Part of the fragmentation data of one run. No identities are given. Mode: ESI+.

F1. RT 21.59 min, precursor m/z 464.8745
Mass	I
118.0790	0.45
239.1468	0.55
257.8841	0.48
259.1024	0.48
261.0912	0.46
276.2029	0.40
320.8992	0.49
328.9262	0.50
360.8421	0.42
365.1431	0.77
369.1905	0.43
379.9260	0.46
380.8414	0.43
386.8658	0.49
388.1069	0.41
393.3536	0.46
394.8480	0.44
396.8464	0.46
399.1875	0.50
401.9541	0.43
403.2191	0.51
406.0277	0.48
408.2028	0.50
408.7013	0.53
419.1810	0.72
420.1775	0.43
420.2045	0.50
421.1866	0.45
432.3677	0.46
434.3676	0.63
437.1852	1.00
440.1611	0.51
441.2676	0.42
442.1944	0.62
443.1916	0.51
444.1678	0.41

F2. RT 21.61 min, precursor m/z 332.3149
Mass	I
109.0285	0.27
146.0604	0.24
156.9180	0.10
192.0716	0.27
210.9205	0.25
229.8787	0.23
229.9692	0.23
230.9294	0.26
231.9157	0.20
235.0003	0.16
235.2504	0.19
239.0699	0.19
258.9135	0.37
261.9306	0.37
262.9100	0.30
266.0833	0.31
267.9130	0.34
268.2647	0.21
270.9754	0.10
272.2866	0.25
272.8857	0.30
276.9272	0.30
290.8842	0.33
291.9028	0.33
294.8940	0.26
294.9228	0.29
297.1799	0.14
298.8933	0.66
299.9602	0.13
300.9083	0.34
308.9204	0.21
310.2433	0.19
310.9373	0.25
315.9834	0.35
330.1465	0.24
332.3169	1.00

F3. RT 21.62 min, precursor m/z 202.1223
Mass	I
116.9642	0.43
118.9299	0.43
122.9456	0.42
130.0042	0.30
133.9755	0.47
137.9622	0.30
138.9569	0.22
150.9734	0.38
154.9557	0.47
158.9602	0.49
163.9535	0.76
164.9206	0.60
166.9549	0.57
168.9629	0.41
170.0453	0.37
171.9308	0.62
172.9704	0.17
174.0961	0.71
175.1010	0.64
176.9746	0.49
177.9788	0.26
179.1642	0.14
180.1079	0.58
181.9812	0.49
182.0027	0.56
182.9000	0.50
183.9991	0.17
184.9743	1.00
188.0792	0.45
189.1281	0.59
193.9423	0.37
197.7752	0.30
199.9939	0.42
202.1260	0.44

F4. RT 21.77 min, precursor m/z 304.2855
Mass	I
105.0367	0.08
116.8760	0.08
117.8392	0.08
118.0854	0.08
122.0815	0.07
126.0592	0.07
148.9373	0.08
169.9260	0.07
170.9542	0.07
183.0829	0.06
184.9608	0.06
214.8555	0.07
219.0771	0.07
224.9007	0.08
230.9263	0.07
233.8978	0.06
243.1775	0.06
244.8770	0.08
245.8927	0.06
246.2484	0.08
247.0355	0.07
256.0857	0.08
256.2626	0.06
256.9273	0.06
258.9135	0.07
261.1747	0.06
263.9118	0.12
264.8939	0.07
265.0461	0.06
266.9632	0.08
269.9221	0.07
277.0761	0.07
284.0220	0.06
295.8510	0.08
300.8945	0.08
304.2861	1.00

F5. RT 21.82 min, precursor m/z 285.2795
Mass	I
95.0782	0.41
103.0748	0.43
117.1558	0.45
122.1002	0.46
150.1339	0.46
150.9906	0.41
153.0554	0.49
159.1459	0.43
170.9647	0.53
178.1620	0.41
182.9027	0.43
187.0985	0.62
187.1611	0.42
188.9668	0.48
196.9035	0.69
200.9288	0.43
200.9486	0.44
206.9188	0.50
215.8976	0.45
219.9318	0.41
220.2209	0.67
224.8898	0.52
230.9294	0.45
234.8967	0.44
236.0992	0.51
248.9493	0.43
251.9063	0.52
258.9167	0.60
260.9149	0.49
262.9681	0.59
265.2275	0.44
269.9210	0.91
270.9132	0.53
271.9093	0.62
276.9571	0.41
285.2804	1.00

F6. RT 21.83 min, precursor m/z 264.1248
Mass	I
121.0738	0.42
126.1396	0.33
138.9147	0.30
138.9873	0.66
151.1275	0.31
152.9545	0.37
154.9906	0.33
156.9989	0.34
172.9975	0.43
182.9942	0.26
192.9216	0.34
193.0459	0.26
195.9084	0.33
196.0894	0.34
198.9377	0.39
200.9292	0.44
210.0894	0.34
211.0650	0.36
212.9183	0.33
216.9461	0.40
218.9389	0.34
220.9062	0.36
221.1546	0.34
223.0130	0.34
224.1700	0.28
226.9240	0.39
227.9288	0.30
229.9753	0.42
232.9437	0.37
234.9624	0.33
241.0956	0.33
244.9423	1.00
245.0887	0.47
252.9508	0.37
261.9338	0.57
262.1399	0.37

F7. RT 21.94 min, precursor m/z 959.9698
Mass	I
131.1224	0.20
218.1567	0.18
230.1200	0.18
245.1260	0.12
247.1230	0.14
282.1780	0.14
299.1650	0.15
301.0877	0.20
306.0779	0.20
388.2164	0.16
402.1613	0.22
469.0967	0.13
487.2346	0.24
526.2125	0.25
540.3588	0.14
544.2820	0.15
576.2257	0.25
577.3482	0.20
675.7214	0.17
710.6944	0.15
728.3909	0.12
748.4203	0.11
800.0928	0.19
818.9254	0.14
836.5268	0.22
838.6105	0.16
859.0540	0.27
866.5848	0.18
870.8114	0.12
875.4013	0.13
883.9905	0.14
910.9097	0.26
921.9161	0.16
942.5693	0.15
945.4782	0.15
959.9636	1.00

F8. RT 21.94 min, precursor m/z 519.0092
Mass	I
136.9385	0.31
145.0501	0.24
149.1339	0.25
217.1883	0.21
232.9315	0.24
260.9047	0.26
275.2016	0.21
333.1237	0.19
351.9283	0.20
367.8082	0.25
375.3534	0.24
377.0061	0.20
390.7128	0.22
392.8624	0.23
395.0149	0.19
395.0423	0.26
409.1877	0.23
413.5040	0.30
414.0786	0.23
419.1897	0.20
429.7041	0.25
447.2328	0.25
455.3112	0.23
463.9887	0.20
470.5754	0.27
474.3366	0.22
483.2933	0.20
487.8601	0.25
490.2001	0.20
498.5025	1.00
499.2246	0.42
507.4929	0.22
507.5470	0.24
507.9997	0.43
508.5019	0.21
519.0058	0.24

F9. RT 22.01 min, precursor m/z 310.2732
Mass	I
117.0674	0.18
121.0147	0.29
147.1175	0.15
161.1064	0.21
180.9978	0.18
192.9436	0.21
195.9667	0.17
200.9428	0.19
202.1174	0.23
210.0316	0.16
211.1689	0.20
222.9179	0.21
232.8981	0.17
236.9525	0.18
243.9534	0.22
244.9049	0.18
245.9051	0.26
250.9144	0.23
258.8959	0.19
260.9175	0.37
263.8783	0.21
269.1449	0.15
270.1835	0.23
272.8973	0.15
276.9081	1.00
277.9077	0.19
286.8984	0.17
287.9248	0.22
290.9113	0.19
291.9073	0.18
292.8924	0.26
292.9196	0.19
294.9127	0.53
295.9171	0.26
305.8795	0.18
310.2710	0.28

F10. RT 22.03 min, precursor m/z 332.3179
Mass	I
107.1077	0.13
136.9385	0.13
176.9481	0.12
179.0710	0.14
197.0430	0.13
212.9182	0.12
216.9741	0.13
218.8917	0.13
221.1160	0.13
223.0278	0.13
229.0712	0.13
236.9648	0.12
240.9278	0.15
253.1879	0.16
254.8903	0.14
257.9286	0.12
258.0532	0.14
261.0010	0.15
261.9144	0.15
267.0444	0.14
270.2791	0.14
271.2798	0.13
272.2832	0.15
282.8901	0.18
285.0754	0.13
286.0535	0.12
290.8967	0.17
294.9170	0.18
297.9037	0.13
300.9151	0.21
302.0388	0.15
304.8820	0.20
308.8574	0.13
315.0458	0.33
316.0534	0.16
332.3144	1.00

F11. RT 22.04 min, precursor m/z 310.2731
Mass	I
128.9428	0.11
135.1196	0.16
161.0837	0.14
168.9835	0.17
176.9348	0.14
179.1535	0.17
205.8786	0.16
210.9175	0.08
216.8894	0.16
221.2225	0.09
229.8998	0.11
240.9185	0.14
242.9076	0.16
243.1092	0.13
251.0089	0.11
254.8744	0.08
258.9016	0.14
258.9358	0.12
259.9225	0.16
268.9263	0.10
270.8836	0.17
270.9131	0.13
276.9053	0.14
282.9168	0.10
287.9033	0.11
288.8794	0.10
288.9509	0.16
289.0315	0.14
289.1161	0.18
290.0773	0.16
291.8925	0.14
294.9179	0.24
295.1979	0.09
295.9262	0.14
299.9016	0.12
310.2709	1.00

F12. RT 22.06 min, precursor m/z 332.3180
Mass	I
109.0258	0.11
155.0722	0.12
159.1306	0.10
169.0507	0.13
192.2314	0.13
198.9347	0.12
213.9409	0.10
223.8780	0.10
232.9497	0.10
233.9098	0.13
242.0620	0.09
243.9316	0.11
252.8715	0.10
258.8939	0.12
269.9121	0.11
270.0547	0.16
270.2809	0.13
271.2928	0.16
277.9009	0.13
286.0466	0.10
287.0468	0.12
290.8908	0.11
291.3591	0.11
294.9171	0.12
296.2650	0.14
297.0494	0.10
299.9049	0.16
309.8963	0.16
315.0567	0.22
316.0539	0.11
316.1176	0.11
317.0447	0.16
317.2325	0.10
322.8936	0.11
329.9138	0.09
332.3138	1.00

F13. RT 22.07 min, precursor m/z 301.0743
Mass	I
48.9993	0.24
102.0334	0.27
118.0832	0.29
122.0809	1.00
132.1012	0.37
136.8546	0.33
147.8154	0.34
176.1156	0.33
180.9389	0.44
182.9859	0.35
184.0502	0.43
194.9045	0.25
211.1052	0.31
212.9210	0.31
228.1148	0.32
230.1380	0.38
230.8687	0.35
240.2274	0.19
248.9406	0.56
256.2642	0.35
256.9265	0.19
257.2518	0.29
260.9109	0.44
266.9825	0.29
275.2548	0.24
280.1235	0.36
280.9264	0.34
285.2533	0.24
289.0585	0.41
296.8918	0.20
299.0446	0.24
299.0960	0.23
299.2956	0.30
301.0714	0.57

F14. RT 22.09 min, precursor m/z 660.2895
Mass	I
137.0246	0.28
153.1217	0.38
175.1508	0.27
187.1501	0.26
209.0354	0.29
239.0451	0.28
273.0911	0.34
299.0823	0.31
303.0375	0.27
327.0312	0.45
330.0667	0.43
331.1082	0.68
341.6870	0.28
345.0482	0.34
399.7953	0.31
405.0780	0.30
428.3650	0.29
449.2327	0.31
450.3041	0.35
472.2464	0.31
479.2342	1.00
480.7298	0.32
488.2253	0.29
548.8059	0.31
556.2816	0.29
564.7839	0.28
566.7824	0.27
566.8250	0.27
576.2540	0.42
579.2037	0.42
630.3998	0.34
633.2545	0.34
656.9307	0.28
657.2817	0.74
657.7816	0.62
660.2828	0.74

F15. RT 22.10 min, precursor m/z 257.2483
Mass	I
103.0748	0.27
111.1047	0.22
122.0540	0.25
123.1176	0.32
144.1413	0.31
172.9939	0.19
175.9573	0.17
180.9443	0.32
186.9244	0.21
194.9157	0.15
194.9490	0.21
195.9751	0.38
196.9369	0.35
198.9264	0.32
200.9249	0.37
201.1769	0.26
204.9294	0.34
208.9176	0.25
213.9236	0.21
214.9224	0.30
216.9418	0.24
217.9305	0.30
218.9241	0.25
219.2214	0.22
224.9478	0.25
230.9264	0.20
231.9270	0.22
232.9254	0.20
232.9679	0.29
234.9471	1.00
236.9434	0.20
241.9384	0.27
248.9503	0.34
250.9357	0.30
252.9564	0.14
257.2459	0.71

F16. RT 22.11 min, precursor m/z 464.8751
Mass	I
143.0806	0.50
205.0119	0.61
208.0159	0.42
274.8888	0.45
274.9250	0.40
311.0078	0.45
338.8730	0.46
350.9328	0.46
354.8484	0.44
360.8646	0.52
361.8552	0.47
366.1452	0.40
368.8923	0.38
369.8709	0.47
374.1905	0.54
374.8141	0.41
383.1668	0.48
392.9057	0.39
394.8913	0.47
402.1732	0.41
403.1710	0.40
405.1663	0.50
405.4066	0.44
410.6777	0.44
417.0017	0.41
419.1774	1.00
420.1754	0.44
428.8487	0.43
433.0253	0.43
437.1908	0.64
438.0936	0.43
442.1913	0.53
443.1683	0.46
446.8639	0.44
457.1634	0.89
457.5292	0.46

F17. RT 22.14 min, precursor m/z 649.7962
Mass	I
141.0184	0.33
159.0284	0.32
163.1442	0.29
169.0442	0.49
177.0438	0.35
201.1686	0.28
259.1600	0.31
321.0809	0.28
331.1049	0.51
361.0783	0.31
379.1587	0.27
386.1609	0.31
392.8467	0.31
441.2175	0.29
442.2254	0.35
454.8913	0.26
462.2457	1.00
462.7433	0.31
463.2437	0.29
471.2542	0.88
471.7762	0.33
472.2407	0.33
480.2507	0.31
482.8476	0.26
485.1404	0.26
492.8151	0.26
538.8298	0.36
547.1071	0.33
557.7280	0.35
573.2744	0.28
589.8457	0.26
594.4145	0.37
601.0618	0.33
616.5546	0.33
621.7313	0.33
647.6000	0.32

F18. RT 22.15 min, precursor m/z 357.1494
Mass	I
106.0380	0.50
131.0474	0.39
133.1688	0.42
157.0652	0.37
165.0127	0.41
204.8755	0.39
212.9185	0.75
213.0055	0.41
216.0615	0.37
216.9014	0.30
224.2326	0.31
227.8899	0.47
230.9302	0.32
248.9369	0.45
250.8454	0.55
251.8545	0.55
254.8811	0.51
257.0098	0.33
258.9265	0.35
269.9165	0.55
272.8877	0.56
275.8825	0.33
290.9092	0.81
294.9138	0.35
297.0499	0.33
297.9007	0.43
299.9028	0.35
302.1000	0.52
308.9102	1.00
312.8807	0.35
321.3841	0.41
322.6976	0.31
323.8885	0.47
331.2933	0.44
336.9211	0.62
341.3236	0.38

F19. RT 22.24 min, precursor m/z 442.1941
Mass	I
131.0928	0.63
151.1446	0.41
205.1944	0.48
213.0751	0.38
219.0360	0.52
250.9146	0.49
262.9188	0.42
295.2015	0.38
300.8463	0.49
318.9319	0.38
322.8690	0.54
336.8625	0.57
357.8372	0.63
359.8787	0.37
361.1142	0.54
366.8706	0.38
367.8847	0.62
371.1536	0.37
387.1123	0.39
394.1527	0.53
394.6536	0.45
402.1814	0.43
403.8665	0.36
406.1709	0.39
408.8179	0.38
414.0707	0.46
416.8517	0.53
417.1482	0.38
418.0261	0.39
419.1727	0.38
422.0127	0.44
422.3641	0.58
422.9938	0.38
424.1974	0.41
434.6910	0.39
437.1826	1.00

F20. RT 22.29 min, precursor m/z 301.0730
Mass	I
80.0020	0.27
136.9317	0.24
142.0833	0.33
146.9681	0.38
147.9439	0.30
153.0260	0.28
154.9511	0.31
175.0353	0.27
180.9418	0.25
194.9029	0.55
198.9407	0.27
200.9600	0.24
214.9111	0.24
222.9360	0.28
230.2077	0.27
230.9337	0.60
231.9371	0.28
234.9486	0.28
240.2432	0.27
240.9373	0.30
244.0656	0.27
244.9986	0.28
245.1668	0.26
246.9889	0.24
250.9399	0.34
251.9207	0.44
257.2522	0.23
258.0407	0.36
258.2547	0.27
266.9504	0.27
268.9103	0.27
283.0611	0.23
286.0457	0.50
290.9286	0.33
298.1960	0.27
301.0702	1.00

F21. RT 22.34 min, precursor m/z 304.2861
Mass	I
118.0877	0.10
122.0787	0.06
144.9784	0.04
152.9571	0.03
158.9779	0.03
174.9459	0.03
176.9086	0.03
179.9506	0.04
195.9809	0.04
199.9491	0.03
202.9697	0.03
210.0290	0.03
224.2327	0.03
233.9072	0.03
240.8873	0.04
242.9017	0.04
245.8898	0.03
254.2940	0.03
256.2622	0.10
259.0610	0.03
260.9169	0.06
262.0757	0.03
263.1780	0.03
263.9104	0.03
269.9191	0.04
270.0727	0.04
274.9154	0.04
278.1236	0.04
283.9217	0.03
285.8823	0.03
293.9694	0.07
296.9094	0.04
298.3300	0.03
302.0897	0.03
302.1588	0.04
304.2847	1.00

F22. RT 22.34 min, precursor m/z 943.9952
Mass	I
104.0505	0.30
305.1603	0.45
325.1103	0.23
423.3623	0.26
467.1478	0.25
567.6312	0.38
589.4066	0.30
594.3082	0.18
600.4187	0.22
633.3907	0.26
673.3976	0.08
716.8431	0.18
727.4044	0.41
774.8831	0.23
777.0383	0.32
779.5519	0.22
802.6611	0.17
806.2885	0.30
808.0120	0.09
824.0283	0.30
826.6625	0.38
834.2627	0.08
857.6099	0.30
865.3799	0.36
874.5963	0.19
886.6190	0.20
891.4760	0.18
894.9296	0.19
904.0324	0.28
928.0690	0.10
941.5021	0.16
943.9901	1.00

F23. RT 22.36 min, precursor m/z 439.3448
Mass	I
145.1078	0.65
201.1715	0.44
233.0684	0.61
233.1200	0.41
240.0429	0.50
262.9135	0.49
287.0976	0.46
310.8920	0.41
320.9065	0.41
336.1694	0.39
336.9065	0.43
344.0003	0.38
350.8829	0.45
357.9955	0.50
361.7421	0.38
368.8708	0.52
371.1594	0.52
380.8611	0.39
384.1558	0.44
388.9853	0.39
390.2063	0.42
396.2367	0.41
397.0645	0.43
399.9869	0.50
401.2568	0.38
410.3195	0.56
412.3809	0.57
414.8510	0.51
414.9091	1.00
418.0874	0.41
419.1698	0.74
421.0002	0.48
421.1675	0.38
434.1192	0.42
436.3723	0.38
437.1245	0.41

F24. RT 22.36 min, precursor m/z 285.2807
Mass	I
104.0789	0.51
106.0810	0.43
107.0831	0.45
114.0932	0.42
117.0912	0.40
123.0913	0.39
142.9832	0.62
149.1292	0.53
150.9718	0.54
159.1334	0.43
160.0706	0.37
163.0410	0.37
170.1984	0.42
173.9266	0.44
177.0223	0.51
183.9992	0.48
197.9823	0.49
214.9198	0.54
217.2295	0.37
221.9244	0.51
233.0683	0.40
243.9412	0.40
250.9146	0.62
251.0659	0.48
252.0628	0.49
252.9319	0.48
254.8969	0.42
258.9360	0.39
260.9109	0.50
261.2391	0.42
261.9307	0.44
267.9489	0.42
268.2686	0.58
269.9164	0.54
272.9370	0.55
285.2786	1.00

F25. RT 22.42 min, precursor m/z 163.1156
Mass	I
92.0273	0.32
97.9899	0.18
101.0395	0.11
101.0535	0.08
116.9492	0.14
119.0428	0.27
125.0675	0.09
128.0518	0.42
133.9833	0.64
134.9789	0.17
137.0578	0.33
140.9971	0.24
142.9839	1.00
145.1029	0.22
154.9585	0.39

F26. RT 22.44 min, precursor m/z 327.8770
Mass	I
97.0687	0.35
103.0789	0.28
109.0265	0.18
131.1020	0.22
151.1594	0.30
154.9610	0.23
169.1078	0.20
198.9238	0.23
216.9424	0.19
222.8944	0.23
239.9412	0.23
240.9157	0.23
256.9110	0.19
257.1980	0.25
258.8945	0.20
259.9453	0.34
260.9114	0.29
261.9276	0.26
263.8948	0.32
263.9239	0.23
267.2669	0.20
273.2361	0.28
280.9259	0.23
282.9005	0.19
285.2783	1.00
287.2796	0.20
295.9266	0.24
298.0620	0.30
298.2475	0.40
300.2224	0.32
303.2909	0.24
306.3080	0.19
311.9661	0.23
317.9313	0.24
322.9442	0.22
326.2601	0.19

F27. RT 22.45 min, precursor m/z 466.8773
Mass	I
138.9804	0.43
179.0233	0.45
223.9766	0.36
224.7691	0.38
237.1427	0.37
242.0346	0.45
242.9173	0.38
290.8962	0.43
300.9569	0.37
313.7990	0.53
321.8978	0.38
341.2391	0.40
349.0430	0.42
358.3681	0.36
365.1404	0.98
374.8184	0.37
379.3333	0.46
382.2986	0.46
388.9069	0.45
389.8685	0.41
392.8312	0.43
401.1649	0.43
405.0226	0.41
407.9982	0.40
416.7464	0.38
419.1714	1.00
420.1900	0.58
425.8254	0.47
437.1848	0.71
442.1919	0.64
448.2307	0.42
451.1198	0.44
456.8323	0.38
456.9769	0.51
460.2097	0.73
465.2703	0.43

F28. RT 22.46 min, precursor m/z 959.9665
Mass	I
158.0990	0.51
177.1654	0.29
190.1637	0.47
200.1573	0.41
204.1787	0.34
221.1904	0.40
245.1887	0.36
261.2233	0.35
384.3276	0.28
405.3432	0.27
407.3518	0.30
423.3503	0.28
424.3699	0.34
441.3768	0.43
449.2716	0.37
566.3149	0.32
599.4064	0.37
600.3703	0.39
617.4199	0.31
635.4263	0.28
684.6550	0.32
756.4250	0.39
756.5947	0.49
756.7369	0.27
779.4302	0.22
799.8522	0.24
864.4445	0.27
870.3257	0.40
873.9146	0.46
887.6088	0.30
900.2216	0.34
915.9847	0.25
922.0384	0.25
925.1937	0.22
957.9786	0.28
959.9579	1.00

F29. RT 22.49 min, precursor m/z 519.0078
Mass	I
134.0954	0.29
150.9809	0.28
209.0473	0.31
221.0483	0.28
229.2070	0.31
241.0547	0.41
243.0351	0.32
261.1910	0.31
263.0071	0.30
279.0532	0.39
353.9128	0.28
374.0064	0.31
381.9721	0.28
391.3859	0.30
393.0032	0.32
396.8625	0.30
410.6783	0.32
437.2162	0.43
437.8153	0.34
438.8022	0.34
439.1897	0.36
451.9821	0.29
457.1811	0.40
462.7948	0.34
463.0387	0.33
471.2407	0.30
494.1543	0.29
495.2292	0.39
498.4976	0.33
499.2385	1.00
499.7437	0.44
502.1581	0.33
507.4939	0.38
508.2379	0.35
508.5249	0.40
515.8666	0.29

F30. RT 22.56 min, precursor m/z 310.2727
Mass	I
100.9335	0.45
113.0927	0.33
124.9385	0.34
151.1153	0.31
158.9252	0.49
169.1854	0.49
176.9271	0.40
177.0567	0.54
204.9039	0.37
211.0622	0.45
223.9855	0.37
232.8952	0.33
236.9987	0.30
241.9364	0.46
248.9055	0.47
249.1440	0.60
256.9080	0.52
258.9236	0.32
261.1009	0.34
261.9758	0.48
263.8980	0.34
264.0693	0.41
268.9203	0.45
269.2790	0.36
276.8314	0.33
276.9083	0.56
286.1311	0.41
289.2787	0.41
290.8878	0.48
290.9828	0.48
294.9195	1.00
295.9300	0.34
299.9047	0.35
300.8981	0.42
308.2079	0.50
310.2729	0.72

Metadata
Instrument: maXis
Dose: 2 mg per 100 uL
Run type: medium control
Material: plant feed
Project: Autism MIA mouse model 20140808
Accession: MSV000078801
